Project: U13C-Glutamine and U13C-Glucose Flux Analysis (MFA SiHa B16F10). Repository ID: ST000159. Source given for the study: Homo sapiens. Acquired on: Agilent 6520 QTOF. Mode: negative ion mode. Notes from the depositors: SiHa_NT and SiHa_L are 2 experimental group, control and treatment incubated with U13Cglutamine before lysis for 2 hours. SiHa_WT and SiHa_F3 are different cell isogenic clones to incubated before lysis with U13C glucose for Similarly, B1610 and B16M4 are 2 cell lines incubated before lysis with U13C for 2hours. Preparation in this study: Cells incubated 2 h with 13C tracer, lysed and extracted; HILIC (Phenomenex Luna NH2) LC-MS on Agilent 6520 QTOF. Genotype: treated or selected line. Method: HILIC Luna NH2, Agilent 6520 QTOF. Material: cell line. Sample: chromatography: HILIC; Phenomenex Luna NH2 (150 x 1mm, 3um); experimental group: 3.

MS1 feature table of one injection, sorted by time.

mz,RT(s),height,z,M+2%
788.848,687,1.2e3,-,-
339.159,687,1.2e3,-,-
651.897,687,1.2e3,-,-
710.895,688,3.1e3,-,-
598.950,688,2.8e3,-,-
494.301,688,2.2e3,-,-
762.956,688,2.2e3,-,-
768.906,688,1.6e3,-,-
740.000,688,1.4e3,-,-
778.961,688,1.3e3,-,-
764.840,688,1.3e3,-,-
320.976,688,1.3e3,-,-
643.370,688,1.2e3,-,-
626.913,689,2.3e3,-,-
172.021,689,1.6e3,-,-
386.941,689,1.3e3,-,-
319.143,689,1.2e3,-,-
143.021,690,3.7e3,-,-
406.159,690,3.0e3,-,-
155.050,690,2.3e3,-,-
503.293,690,1.4e3,-,-
183.005,690,1.4e3,-,-
792.899,691,3.8e3,-,-
560.969,691,1.6e3,-,-
902.982,691,1.4e3,-,-
880.024,691,1.3e3,-,-
446.963,691,1.2e3,-,-
346.019,692,2.8e3,-,-
235.181,692,2.1e3,-,-
705.981,692,1.7e3,-,-
519.321,692,1.4e3,-,-
553.035,692,1.3e3,-,-
471.034,693,1.5e3,-,-
870.841,693,1.3e3,-,-
786.863,693,1.3e3,-,-
604.944,694,3.3e3,-,-
307.027,694,1.7e3,-,-
716.922,694,1.6e3,-,-
548.953,694,1.5e3,-,-
808.849,694,1.3e3,-,-
533.984,694,1.2e3,-,-
708.901,695,2.1e3,-,-
526.978,696,3.3e3,-,-
330.996,696,1.6e3,-,-
630.940,696,1.3e3,-,-
546.908,696,1.2e3,-,-
428.022,697,2.2e3,-,-
225.097,698,3.7e3,-,-
797.036,698,1.3e3,-,-
816.868,699,1.6e3,-,-
232.924,699,1.6e3,-,-
610.955,699,1.4e3,-,-
202.049,699,1.3e3,-,-
793.888,699,1.2e3,-,-
155.048,700,2.4e3,-,-
628.894,700,2.2e3,-,-
60.018,700,1.9e3,-,-
568.892,700,1.3e3,-,-
690.971,702,1.7e3,-,-
259.112,702,1.7e3,-,-
291.008,702,1.6e3,-,-
582.881,702,1.2e3,-,-
604.936,703,3.3e3,1,-
494.997,703,1.3e3,-,-
711.895,703,1.3e3,-,-
544.925,704,2.3e3,-,-
638.937,704,1.3e3,-,-
59.085,705,1.5e3,-,-
478.972,705,1.4e3,-,-
770.863,705,1.2e3,-,-
386.941,706,1.2e3,-,-
396.967,707,1.7e3,-,-
500.915,707,1.5e3,-,-
793.891,707,1.2e3,-,-
814.877,708,1.4e3,-,-
664.866,708,1.3e3,-,-
291.097,708,1.2e3,-,-
494.298,708,1.1e3,-,-
327.046,709,3.3e3,-,-
604.943,709,3.2e3,-,-
491.047,709,1.5e3,-,-
790.888,709,1.2e3,-,-
165.040,710,4.4e3,-,-
956.957,710,2.1e3,-,-
650.886,710,1.7e3,1,-
764.827,710,1.1e3,-,-
441.128,711,1.7e3,-,-
257.047,712,2.4e3,-,-
788.833,712,1.2e3,-,-
999.908,712,1.2e3,-,-
610.945,712,1.1e3,-,-
732.874,713,1.5e3,-,-
468.943,713,1.4e3,-,-
409.049,714,2.5e3,-,-
289.063,714,1.7e3,-,-
734.872,714,1.5e3,-,-
171.007,714,1.4e3,-,-
466.954,714,1.4e3,-,-
336.963,715,1.6e3,-,-
283.267,716,1.5e3,-,-
608.973,716,1.4e3,-,-
706.846,716,1.3e3,1,-
462.928,717,1.8e3,-,-
692.952,717,1.4e3,-,-
582.875,717,1.2e3,-,-
451.159,718,1.4e3,-,-
591.014,720,1.9e3,-,-
359.097,722,1.3e3,-,-
500.910,722,1.2e3,-,-
604.936,723,2.4e3,-,-
396.962,723,1.5e3,-,-
501.114,723,1.4e3,-,-
716.916,723,1.3e3,-,-
548.948,723,1.3e3,-,-
384.953,724,1.3e3,-,-
546.909,724,1.1e3,-,-
336.960,725,1.7e3,-,-
874.886,725,1.2e3,-,-
556.939,725,1.1e3,-,-
337.110,726,2.3e3,-,-
568.882,726,1.3e3,-,-
628.884,727,2.2e3,-,-
734.861,727,1.2e3,-,-
419.113,729,1.9e3,-,-
710.881,729,1.7e3,-,-
178.057,729,1.2e3,-,-
604.927,731,2.0e3,-,-
99.007,731,2.0e3,-,-
443.123,731,1.2e3,-,-
516.950,732,3.0e3,-,-
626.898,732,1.4e3,-,-
716.921,732,1.3e3,-,-
468.941,732,1.2e3,-,-
546.891,733,1.3e3,-,-
277.091,734,1.5e3,-,-
386.935,734,1.4e3,-,-
464.914,734,1.2e3,-,-
982.998,734,1.2e3,-,-
568.887,734,1.2e3,-,-
211.077,735,1.7e3,-,-
221.051,735,1.5e3,-,-
556.939,735,1.2e3,-,-
568.872,735,1.1e3,-,-
441.125,736,2.6e3,-,-
544.917,736,1.8e3,-,-
283.264,736,1.6e3,-,-
418.961,736,1.2e3,-,-
118.051,736,1.2e3,-,-
131.082,737,2.9e3,-,-
462.923,737,2.0e3,-,-
604.912,737,1.7e3,-,-
546.901,737,1.4e3,-,-
525.075,737,1.3e3,-,-
334.140,738,1.2e3,-,-
308.099,739,2.9e3,-,-
474.940,740,1.7e3,-,-
156.950,740,1.6e3,-,-
304.933,740,1.3e3,-,-
330.994,740,1.2e3,-,-
258.986,741,3.4e3,-,-
550.937,741,1.2e3,-,-
192.068,741,1.2e3,-,-
201.071,742,3.8e3,-,-
221.054,742,1.2e3,-,-
174.956,743,2.1e3,-,-
434.947,744,4.6e3,-,-
329.987,744,2.2e3,-,-
302.949,744,1.5e3,-,-
392.936,745,2.2e3,-,-
257.047,745,2.2e3,-,-
183.005,745,1.5e3,-,-
193.057,745,1.3e3,-,-
396.961,746,1.4e3,-,-
384.951,746,1.2e3,-,-
468.935,747,1.2e3,-,-
1041.041,747,1.2e3,-,-
280.970,748,3.8e3,-,-
196.056,748,1.4e3,-,-
458.898,748,1.3e3,-,-
486.878,748,1.2e3,-,-
594.803,748,1.2e3,-,-
306.025,749,1.6e3,-,-
380.929,749,1.6e3,-,-
446.958,749,1.2e3,-,-
378.153,750,1.3e3,-,-
400.866,753,2.1e3,-,-
320.963,753,1.2e3,-,-
310.933,754,3.1e3,-,-
376.904,754,1.9e3,-,-
302.950,754,1.5e3,-,-
304.933,754,1.4e3,-,-
418.909,754,1.3e3,-,-
288.059,755,2.5e3,-,-
277.091,755,1.4e3,-,-
522.922,756,1.5e3,-,-
464.902,756,1.4e3,-,-
386.929,756,1.2e3,-,-
458.904,756,1.2e3,-,-
276.942,757,4.3e3,-,-
336.959,757,2.0e3,-,-
705.990,757,1.6e3,-,-
331.268,757,1.3e3,-,-
271.096,758,1.9e3,-,-
612.801,758,1.2e3,-,-
248.975,759,2.8e3,-,-
277.097,759,1.2e3,-,-
289.065,761,2.0e3,-,-
462.919,763,1.3e3,-,-
267.073,765,2.9e3,-,-
428.851,765,1.2e3,-,-
540.843,765,1.2e3,-,-
418.915,766,1.3e3,-,-
177.984,767,2.0e3,-,-
464.891,767,1.2e3,-,-
329.987,769,1.3e3,-,-
292.892,771,1.5e3,-,-
540.830,771,1.4e3,-,-
336.907,772,2.2e3,-,-
380.925,774,1.4e3,-,-
241.010,775,1.1e3,-,-
238.958,776,1.8e3,-,-
556.798,776,1.2e3,-,-
310.931,777,3.0e3,-,-
94.981,777,2.5e3,-,-
594.789,777,1.4e3,-,-
456.837,779,1.6e3,-,-
418.913,779,1.2e3,-,-
298.921,779,1.2e3,-,-
328.891,780,1.7e3,-,-
358.049,781,1.2e3,-,-
180.954,782,1.7e3,-,-
289.067,782,1.6e3,-,-
540.824,782,1.2e3,-,-
415.061,783,2.8e3,-,-
178.982,783,1.5e3,-,-
434.858,784,2.0e3,-,-
355.040,785,3.2e3,-,-
358.053,785,1.3e3,-,-
434.855,786,2.0e3,-,-
377.021,786,1.8e3,-,-
428.847,786,1.6e3,-,-
157.122,786,1.4e3,-,-
322.889,786,1.3e3,-,-
437.043,786,1.3e3,-,-
314.029,786,1.2e3,-,-
382.854,786,1.1e3,-,-
358.942,787,2.2e3,-,-
358.890,787,1.4e3,-,-
440.868,789,2.0e3,-,-
275.106,789,1.5e3,-,-
534.814,789,1.4e3,-,-
195.082,789,1.2e3,-,-
368.884,789,1.2e3,-,-
164.972,790,2.2e3,-,-
254.907,790,1.7e3,-,-
824.725,790,1.3e3,-,-
262.928,791,1.4e3,-,-
314.927,791,1.2e3,-,-
440.874,792,2.0e3,-,-
222.927,792,1.8e3,-,-
506.832,792,1.7e3,-,-
512.832,793,1.7e3,-,-
612.795,795,1.7e3,-,-
344.869,795,1.2e3,-,-
133.032,795,1.2e3,-,-
263.007,796,1.7e3,-,-
155.011,797,1.5e3,-,-
263.068,798,1.7e3,-,-
267.093,798,1.2e3,-,-
227.101,799,3.7e3,-,-
462.990,799,1.6e3,-,-
247.040,800,2.0e3,-,-
251.063,800,1.4e3,-,-
267.095,800,1.3e3,-,-
135.040,801,2.5e3,-,-
134.037,801,2.2e3,-,-
156.019,801,1.3e3,-,-
180.953,801,1.2e3,-,-
248.973,802,3.0e3,-,-
357.027,802,2.0e3,-,-
133.036,802,1.3e3,-,-
154.012,803,2.9e3,-,-
259.127,803,1.9e3,-,-
157.022,803,1.3e3,-,-
421.955,804,1.5e3,-,-
317.998,804,1.5e3,-,-
487.927,804,1.4e3,-,-
291.094,804,1.4e3,-,-
305.022,805,1.3e3,-,-
259.977,805,1.2e3,-,-
250.032,806,2.7e3,-,-
228.048,806,1.4e3,-,-
380.957,806,1.2e3,-,-
169.031,807,4.5e3,-,-
167.080,807,2.5e3,-,-
285.997,807,2.2e3,-,-
285.098,807,1.9e3,-,-
275.108,807,1.3e3,-,-
228.050,807,1.2e3,-,-
133.039,807,1.2e3,-,-
313.986,808,3.8e3,-,-
275.999,808,3.6e3,-,-
173.042,808,2.8e3,-,-
277.002,808,2.5e3,-,-
361.051,808,2.1e3,-,-
252.039,808,1.8e3,-,-
288.005,808,1.5e3,-,-
399.036,808,1.2e3,-,-
171.038,809,4.6e3,-,-
151.062,809,4.4e3,-,-
419.949,809,2.4e3,-,-
381.963,809,2.3e3,-,-
337.066,809,1.9e3,-,-
341.070,809,1.8e3,-,-
363.057,809,1.7e3,-,-
318.092,809,1.6e3,-,-
416.268,809,1.3e3,-,-
525.913,809,1.1e3,-,-
364.060,809,1.1e3,-,-
467.016,809,1.1e3,-,-
254.908,809,1.1e3,-,-
379.956,810,4.0e3,-,-
130.042,810,2.9e3,-,-
317.090,810,2.2e3,-,-
359.045,810,2.1e3,-,-
315.083,810,2.1e3,-,-
319.097,810,1.8e3,-,-
362.058,810,1.4e3,-,-
278.005,810,1.3e3,-,-
212.033,810,1.3e3,-,-
382.967,810,1.2e3,-,-
208.021,811,4.3e3,-,-
210.026,811,2.5e3,-,-
129.038,811,1.4e3,-,-
209.024,811,1.2e3,-,-
172.041,812,4.5e3,-,-
485.920,812,2.0e3,1,-
211.031,812,1.4e3,-,-
340.075,812,1.2e3,-,-
315.990,813,2.3e3,-,-
956.974,813,1.6e3,-,-
131.044,813,1.5e3,-,-
274.996,813,1.4e3,-,-
363.053,813,1.3e3,-,-
263.072,816,1.7e3,-,-
310.926,817,1.3e3,-,-
277.003,818,1.7e3,-,-
181.008,819,2.0e3,-,-
397.018,820,2.1e3,-,-
177.039,820,2.1e3,-,-
251.064,820,1.9e3,-,-
233.050,822,2.2e3,-,-
285.049,822,1.6e3,-,-
502.984,822,1.2e3,-,-
462.990,823,1.8e3,-,-
291.098,823,1.7e3,-,-
185.091,824,2.4e3,-,-
357.027,824,2.3e3,-,-
263.072,824,1.8e3,-,-
542.059,824,1.5e3,-,-
434.856,824,1.2e3,-,-
567.052,825,4.4e3,1,-
728.049,825,2.1e3,-,-
277.093,825,2.1e3,-,-
275.105,825,1.6e3,-,-
667.118,826,4.1e3,-,-
291.057,826,2.3e3,-,-
750.029,826,1.5e3,-,-
684.083,827,3.5e3,1,-
706.057,827,2.8e3,1,-
253.024,827,1.7e3,-,-
746.058,827,1.5e3,-,-
729.084,827,1.5e3,1,-
644.035,827,1.3e3,1,-
174.060,828,2.0e3,-,-
689.099,828,1.8e3,1,-
202.055,828,1.3e3,-,-
711.081,828,1.2e3,-,-
158.950,829,1.5e3,-,-
440.860,829,1.5e3,-,-
724.075,830,2.5e3,1,-
584.017,830,1.6e3,-,-
134.047,830,1.2e3,-,-
289.064,832,1.9e3,-,-
162.961,834,1.8e3,-,-
98.953,835,3.4e3,-,-
247.047,835,2.1e3,1,-
124.964,835,1.7e3,-,-
173.102,835,1.5e3,-,-
289.069,836,1.7e3,-,-
173.106,836,1.6e3,-,-
208.071,837,1.6e3,-,-
164.968,839,3.1e3,-,-
271.099,840,1.5e3,-,-
244.908,840,1.2e3,-,-
253.021,842,2.0e3,-,-
246.978,842,1.9e3,-,-
254.906,842,1.6e3,-,-
336.906,842,1.4e3,-,-
255.024,843,1.5e3,-,-
